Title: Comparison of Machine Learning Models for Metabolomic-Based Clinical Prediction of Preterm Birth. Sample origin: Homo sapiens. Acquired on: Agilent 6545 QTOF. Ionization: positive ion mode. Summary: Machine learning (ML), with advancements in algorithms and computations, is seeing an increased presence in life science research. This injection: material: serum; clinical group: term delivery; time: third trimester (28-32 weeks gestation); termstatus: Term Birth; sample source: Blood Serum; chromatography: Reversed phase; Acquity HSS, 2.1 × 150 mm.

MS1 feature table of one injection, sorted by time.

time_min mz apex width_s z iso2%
5.45 101.043 9.1e2 3 - -
5.46 247.086 1.4e3 4 - -
5.46 241.203 2.4e3 3 2 -
5.46 493.260 1.7e3 7 1 -
5.46 145.016 9.3e2 3 - -
5.48 279.119 1.7e3 9 - -
5.48 386.240 9.7e2 3 - -
5.48 287.145 8.8e2 6 - -
5.48 608.375 8.0e2 5 - -
5.49 123.080 1.7e3 4 - -
5.49 400.288 1.5e3 8 1 -
5.49 235.094 1.3e3 4 - -
5.49 354.192 1.0e3 6 - -
5.50 225.109 3.2e3 4 1 -
5.50 191.067 3.1e3 4 1 -
5.50 291.179 1.4e3 4 - -
5.51 165.067 1.5e3 3 - -
5.51 259.118 1.2e3 3 - -
5.51 208.085 4.9e3 3 2 -
5.51 171.102 3.1e3 3 - -
5.51 125.541 2.2e3 4 - -
5.51 268.084 1.8e3 3 - -
5.51 284.057 1.3e3 3 - -
5.51 283.049 1.1e3 4 - -
5.51 160.057 1.1e3 4 - -
5.51 95.085 9.5e2 5 - -
5.51 153.090 8.9e2 15 - -
5.52 139.006 3.3e3 4 - -
5.52 415.162 3.0e3 2 1 -
5.52 223.130 2.3e3 10 - -
5.52 421.179 1.8e3 3 1 -
5.52 125.096 1.3e3 4 - -
5.52 309.166 1.1e3 9 - -
5.52 335.143 1.0e3 3 - -
5.52 491.245 1.0e3 4 - -
5.52 227.125 5.1e3 4 1 -
5.52 180.033 2.3e3 4 - -
5.53 135.048 8.9e2 4 - -
5.53 341.110 8.2e2 4 - -
5.53 497.308 1.1e3 5 - -
5.53 309.129 9.7e2 7 - -
5.53 230.098 8.4e2 3 - -
5.54 215.128 4.5e3 4 1 -
5.54 375.197 1.8e3 10 - -
5.54 345.187 1.3e3 10 - -
5.54 233.137 2.4e3 4 - -
5.54 156.560 1.8e3 4 - -
5.54 562.377 1.1e3 7 1 -
5.55 277.101 2.1e3 5 - -
5.55 376.204 1.2e3 6 2 -
5.55 537.286 1.1e3 7 - -
5.56 176.104 9.0e2 3 - -
5.57 241.140 1.2e3 4 - -
5.58 160.991 6.0e3 3 1 -
5.58 208.034 1.8e3 4 - -
5.58 235.153 1.4e3 6 - -
5.58 241.104 1.3e3 7 - -
5.58 217.989 1.2e3 4 - -
5.58 206.114 1.1e3 4 - -
5.58 329.156 9.1e2 15 - -
5.59 202.017 2.6e3 4 - -
5.59 234.993 8.5e2 4 - -
5.59 101.059 1.4e3 7 - -
5.59 403.228 8.3e2 9 - -
5.60 197.115 2.9e3 5 - -
5.60 281.098 1.1e3 5 - -
5.61 331.150 3.3e3 3 1 -
5.61 205.083 1.8e3 9 - -
5.62 271.114 1.6e3 5 - -
5.62 109.101 1.2e3 6 - -
5.62 249.109 2.5e3 10 1 -
5.63 285.166 4.8e3 3 1 -
5.63 611.359 4.3e3 6 1 -
5.63 221.078 1.9e3 4 - -
5.63 217.081 1.8e3 5 1 -
5.63 186.221 1.2e3 4 - -
5.63 237.145 1.1e3 5 - -
5.63 210.101 3.7e3 3 2 -
5.63 213.110 3.2e3 5 1 -
5.63 238.141 2.6e3 4 - -
5.63 444.315 1.8e3 9 - -
5.63 99.080 1.6e3 4 - -
5.63 292.069 1.2e3 4 - -
5.63 188.000 1.2e3 3 - -
5.63 315.156 1.0e3 4 - -
5.63 319.150 9.0e2 4 - -
5.63 71.086 8.6e2 3 - -
5.64 275.079 3.8e3 4 1 -
5.64 131.001 3.7e3 4 - -
5.64 172.027 1.5e3 4 - -
5.64 191.128 1.2e3 4 - -
5.64 161.065 1.1e3 3 - -
5.64 167.118 4.2e3 4 1 -
5.64 135.554 2.6e3 4 - -
5.64 581.312 8.7e2 6 - -
5.65 208.130 2.0e3 9 - -
5.65 303.119 1.1e3 4 - -
5.66 265.140 2.2e3 4 1 -
5.66 307.150 1.1e3 7 - -
5.67 419.223 2.3e3 9 - -
5.67 177.088 1.6e3 7 - -
5.67 291.118 1.4e3 5 - -
5.68 253.104 2.9e3 4 1 -
5.69 311.145 3.5e3 15 - -
5.69 128.107 1.4e3 4 - -
5.69 235.130 1.1e3 4 - -
5.69 234.111 8.9e2 4 - -
5.70 198.148 3.0e3 3 1 -
5.70 420.228 8.0e2 8 - -
5.70 655.385 2.1e3 6 1 -
5.70 488.341 1.8e3 8 - -
5.70 475.205 1.1e3 3 - -
5.71 339.187 1.7e3 7 - -
5.72 239.124 2.5e3 5 - -
5.72 267.156 9.5e2 6 - -
5.72 224.185 9.4e2 3 - -
5.73 207.158 3.6e3 4 1 -
5.73 287.145 3.6e3 4 1 -
5.74 176.071 1.7e3 4 - -
5.74 139.111 1.3e3 5 - -
5.74 130.064 1.2e3 4 - -
5.74 192.065 1.0e3 3 - -
5.75 463.249 2.2e3 8 - -
5.75 218.120 1.3e3 4 - -
5.76 245.174 2.1e3 3 - -
5.76 253.140 1.4e3 9 - -
5.76 224.126 1.0e3 3 - -
5.76 206.562 1.0e3 4 - -
5.76 699.411 8.7e2 7 - -
5.76 153.127 8.4e2 3 - -
5.77 301.117 4.3e3 3 1 -
5.77 241.140 1.1e3 14 - -
5.78 361.201 1.9e3 6 2 -
5.78 283.109 8.5e2 4 - -
5.78 155.046 2.0e3 3 - -
5.78 210.112 1.9e3 3 - -
5.78 532.367 1.4e3 8 1 -
5.78 387.129 9.8e2 2 - -
5.79 299.140 2.1e3 15 1 -
5.79 257.098 8.5e2 18 - -
5.79 227.125 8.4e2 8 - -
5.79 595.346 1.3e3 3 1 -
5.80 238.141 2.2e3 4 - -
5.80 300.215 9.5e2 3 - -
5.81 309.129 1.4e3 4 - -
5.81 301.161 1.1e3 11 - -
5.81 310.200 8.0e2 10 - -
5.81 383.213 1.2e3 7 2 -
5.81 421.221 1.0e3 3 - -
5.82 200.127 3.1e3 3 - -
5.83 228.120 4.0e3 3 - -
5.83 249.109 2.8e3 5 1 -
5.83 274.140 1.5e3 4 - -
5.83 327.176 1.1e3 5 - -
5.83 206.114 9.5e2 4 - -
5.83 507.275 1.7e3 9 - -
5.83 208.102 7.9e2 7 - -
5.84 292.069 4.5e3 5 - -
5.84 71.085 2.7e3 5 - -
5.84 202.112 1.9e3 3 2 -
5.84 291.119 1.6e3 5 - -
5.84 343.066 1.5e3 4 - -
5.84 229.077 1.5e3 4 - -
5.84 251.088 7.9e2 11 - -
5.85 434.158 4.0e3 3 1 -
5.85 247.085 3.3e3 3 1 -
5.85 191.128 2.9e3 3 - -
5.85 405.206 2.7e3 3 1 -
5.85 161.064 2.3e3 6 2 -
5.85 281.097 1.7e3 4 - -
5.85 337.093 1.3e3 3 - -
5.85 297.171 1.3e3 3 2 -
5.85 223.049 1.2e3 4 - -
5.85 419.194 1.1e3 3 - -
5.85 482.189 3.8e3 3 1 -
5.85 188.000 3.4e3 4 1 22
5.85 218.087 2.3e3 3 2 -
5.85 155.038 1.7e3 4 - -
5.85 307.155 1.2e3 3 - -
5.85 297.061 1.2e3 4 - -
5.85 291.051 1.2e3 3 - -
5.85 425.211 1.2e3 3 - -
5.85 112.990 1.1e3 5 - -
5.86 219.098 2.0e3 5 1 -
5.86 212.098 1.7e3 4 - -
5.86 237.109 1.6e3 9 1 -
5.86 136.056 1.6e3 6 - -
5.86 321.122 1.2e3 3 - -
5.86 290.044 1.2e3 5 - -
5.86 156.068 8.8e2 6 - -
5.86 172.028 4.6e3 6 - -
5.86 235.092 3.0e3 5 - -
5.86 267.120 2.1e3 6 1 -
5.86 576.393 1.0e3 8 - -
5.86 86.517 8.5e2 5 - -
5.87 351.134 4.0e3 3 1 -
5.87 203.065 2.4e3 3 1 -
5.87 295.114 8.2e2 4 - -
5.88 194.088 8.6e2 3 - -
5.88 239.124 5.3e3 6 - -
5.88 241.104 9.9e2 7 - -
5.89 265.103 1.2e3 4 - -
5.89 329.191 1.3e3 7 - -
5.90 283.151 2.1e3 5 - -
5.90 259.151 1.0e3 3 - -
5.90 221.114 4.7e3 4 1 -
5.90 405.227 1.1e3 5 - -
5.91 285.129 1.2e3 4 - -
5.91 305.134 9.2e2 4 - -
5.93 377.107 1.3e3 3 - -
5.94 229.141 5.8e3 3 1 -
5.94 301.117 3.8e3 3 1 -
5.94 273.166 4.1e3 3 1 -
5.94 551.301 1.4e3 8 - -
5.94 186.049 9.2e2 3 - -
5.94 211.095 8.9e2 8 - -
5.95 285.166 4.7e3 3 - -
5.95 149.060 2.1e3 3 - -
5.95 343.171 1.4e3 6 - -
5.96 625.375 5.0e3 8 1 7
5.96 152.017 1.5e3 4 - -
5.96 427.239 7.8e2 6 2 -
5.97 327.176 1.4e3 4 - -
5.97 283.114 1.3e3 7 - -
5.97 289.140 1.1e3 4 - -
5.97 414.304 8.1e2 10 - -
5.98 139.111 2.3e3 4 - -
5.98 209.079 1.3e3 4 - -
5.98 157.122 1.1e3 4 - -
5.98 191.070 1.0e3 4 - -
5.99 195.098 2.8e3 4 1 -
5.99 219.097 1.4e3 5 - -
6.00 243.156 3.6e3 6 - -
6.00 144.138 2.0e3 4 - -
6.00 262.140 1.0e3 4 - -
6.01 346.195 2.0e3 8 - -
6.01 595.327 1.1e3 8 1 -
6.02 669.401 2.8e3 7 1 -
6.02 295.150 2.1e3 7 1 -
6.04 149.023 1.5e3 3 - -
6.05 295.189 2.8e3 3 1 -
6.06 181.122 3.5e3 4 1 -
6.06 341.156 2.1e3 6 1 -
6.07 111.080 1.3e3 4 - -
6.07 368.208 2.7e3 8 - -
6.07 235.130 2.2e3 8 - -
6.07 352.172 8.5e2 3 - -
6.07 639.354 8.4e2 7 - -
6.08 261.106 1.4e3 6 - -
6.08 177.148 1.3e3 4 - -
6.08 458.331 1.2e3 10 - -
6.09 223.093 1.4e3 4 - -
6.09 713.427 1.4e3 7 1 -
6.09 291.117 4.6e3 5 1 -
6.09 247.153 3.8e3 5 1 -
6.09 163.567 3.7e3 5 2 -
6.09 143.054 2.5e3 4 - -
6.09 167.106 7.9e2 4 - -
6.10 285.100 1.7e3 4 - -
6.10 317.192 1.5e3 4 1 -
6.10 387.197 1.1e3 7 - -
6.10 368.710 8.6e2 8 - -
6.10 313.161 1.5e3 8 - -
6.11 369.150 1.4e3 6 - -
6.11 315.155 3.4e3 5 1 -
6.11 236.126 7.9e2 3 - -
6.12 172.133 1.6e3 3 - -
6.12 287.145 8.6e2 6 - -
6.12 239.088 3.0e3 4 1 -
6.13 271.150 5.3e3 4 1 -
6.13 255.120 2.2e3 4 1 -
6.14 390.221 2.2e3 7 2 -
6.14 502.357 1.6e3 8 1 -
6.14 192.100 1.3e3 4 - -
6.15 231.060 8.9e2 4 - -
6.16 185.117 1.5e3 4 - -
6.16 164.107 8.2e2 4 - -
6.16 141.554 1.6e3 4 - -
6.16 433.239 1.0e3 12 - -
6.17 287.181 1.6e3 6 - -
6.17 101.059 9.7e2 4 - -
6.17 431.223 7.9e2 6 - -
6.17 339.176 1.4e3 6 1 -
6.18 208.094 7.8e2 4 - -
6.19 412.234 1.7e3 7 2 -
6.19 546.383 1.5e3 9 - -
6.19 171.101 1.2e3 5 - -
6.20 211.093 4.5e3 3 1 -
6.20 347.159 2.7e3 4 1 -
6.20 227.059 1.4e3 4 - -
6.20 147.080 9.9e2 5 - -
6.20 125.096 8.0e2 4 - -
6.20 233.075 3.0e3 3 1 -
6.20 134.546 1.7e3 4 - -
6.20 125.541 8.1e2 4 - -
6.21 265.140 2.0e3 14 1 -
6.21 477.265 1.3e3 9 - -
6.21 318.130 7.8e2 3 - -
6.22 302.231 2.9e3 4 1 -
6.22 312.177 7.9e2 4 - -
6.23 233.114 1.3e3 17 - -
6.23 700.388 8.6e2 3 1 -
6.23 361.218 1.1e3 4 - -
6.24 434.247 1.4e3 7 2 -
6.25 305.134 1.3e3 6 - -
6.25 241.140 9.2e2 7 - -
6.26 221.114 4.4e3 9 1 -
6.26 237.109 3.3e3 4 - -
6.27 341.192 1.2e3 4 - -
6.28 590.409 1.1e3 8 - -
6.29 205.083 3.8e3 3 - -
6.29 144.138 3.3e3 4 - -
6.29 521.291 1.5e3 9 - -
6.29 355.171 1.1e3 5 - -
6.29 456.260 9.6e2 7 2 -
6.31 303.119 4.5e3 3 1 -
6.31 267.119 3.0e3 4 1 -
6.31 241.104 9.3e2 5 - -
6.31 264.156 9.1e2 4 - -
6.31 634.435 8.5e2 8 1 -
6.32 105.033 1.2e3 4 - -
6.32 291.119 1.9e3 4 1 -
6.32 242.174 1.5e3 3 - -
6.33 640.394 1.5e3 8 - -
6.33 149.060 1.3e3 4 - -
6.33 303.083 9.3e2 4 - -
6.33 227.126 8.0e2 14 - -
6.33 223.093 1.9e3 4 - -
6.33 247.093 1.2e3 4 - -
6.33 179.104 1.0e3 7 - -
6.34 339.176 1.9e3 4 1 -
6.34 341.156 1.8e3 4 - -
6.34 565.317 1.3e3 9 1 -
6.34 499.249 1.2e3 4 - -
6.34 281.135 1.2e3 14 - -
6.34 247.129 9.5e2 6 - -
6.34 323.145 8.1e2 15 - -
6.34 261.109 3.8e3 4 1 -
6.35 326.981 7.8e2 3 - -
6.36 353.203 2.9e3 9 2 -
6.36 363.215 2.8e3 3 1 -
6.36 215.104 8.7e2 4 - -
6.37 683.417 3.7e3 8 1 9
6.37 279.156 1.1e3 13 - -
6.38 209.115 4.8e3 5 1 -
6.38 222.146 3.6e3 8 1 -
6.38 299.144 1.4e3 6 - -
6.38 252.156 4.0e3 3 1 -
6.38 212.163 1.1e3 4 - -
6.38 230.174 7.8e2 3 - -
6.39 190.086 2.7e3 3 - -
6.39 130.065 1.8e3 4 - -
6.39 609.343 1.2e3 8 - -
6.40 235.094 1.3e3 3 - -
6.40 197.115 9.5e2 4 - -
6.41 375.718 1.3e3 7 2 -
6.41 727.443 1.6e3 8 1 -
6.43 375.216 3.3e3 9 - -
6.43 252.123 9.0e2 4 - -
6.44 389.249 5.2e3 6 1 -
6.44 369.150 3.3e3 5 - -
6.44 251.124 1.4e3 8 - -
6.44 144.138 1.2e3 3 - -
6.44 293.135 1.6e3 6 1 -
6.45 134.096 2.1e3 4 - -
6.45 277.140 1.6e3 7 - -
6.45 653.369 1.0e3 8 1 -
6.46 246.242 4.1e3 3 1 -
6.46 397.731 1.4e3 7 2 -
6.46 394.751 9.5e2 9 2 -
6.46 243.156 3.2e3 4 1 -
6.47 195.099 1.3e3 6 - -
6.47 341.192 1.2e3 4 - -
6.47 771.469 9.5e2 7 - -
6.48 397.229 3.2e3 8 - -
6.48 416.764 1.1e3 8 - -
6.48 419.744 1.1e3 8 - -
6.49 433.275 3.1e3 8 1 -
6.49 340.208 1.6e3 3 - -
6.49 367.135 1.6e3 3 - -
6.49 192.107 1.9e3 16 - -
6.49 241.104 9.8e2 4 - -
6.49 133.101 8.1e2 11 - -
6.50 419.242 2.7e3 8 - -
6.50 151.111 1.0e3 14 - -
6.52 339.176 5.2e3 4 1 -
6.52 216.195 2.3e3 3 - -
6.52 214.143 9.9e2 3 - -
6.53 302.031 9.9e2 3 - -
6.53 104.038 9.7e2 15 - -
6.53 477.302 5.3e3 8 1 -
6.53 219.174 1.7e3 4 - -
6.54 107.085 1.0e3 15 - -
6.54 441.255 2.1e3 8 2 -
6.55 382.205 1.0e3 7 - -
6.55 219.097 8.2e2 5 - -
6.56 287.182 2.0e3 9 - -
6.56 438.777 8.8e2 8 - -
6.57 237.145 3.0e3 10 - -
6.57 291.119 1.8e3 5 1 -
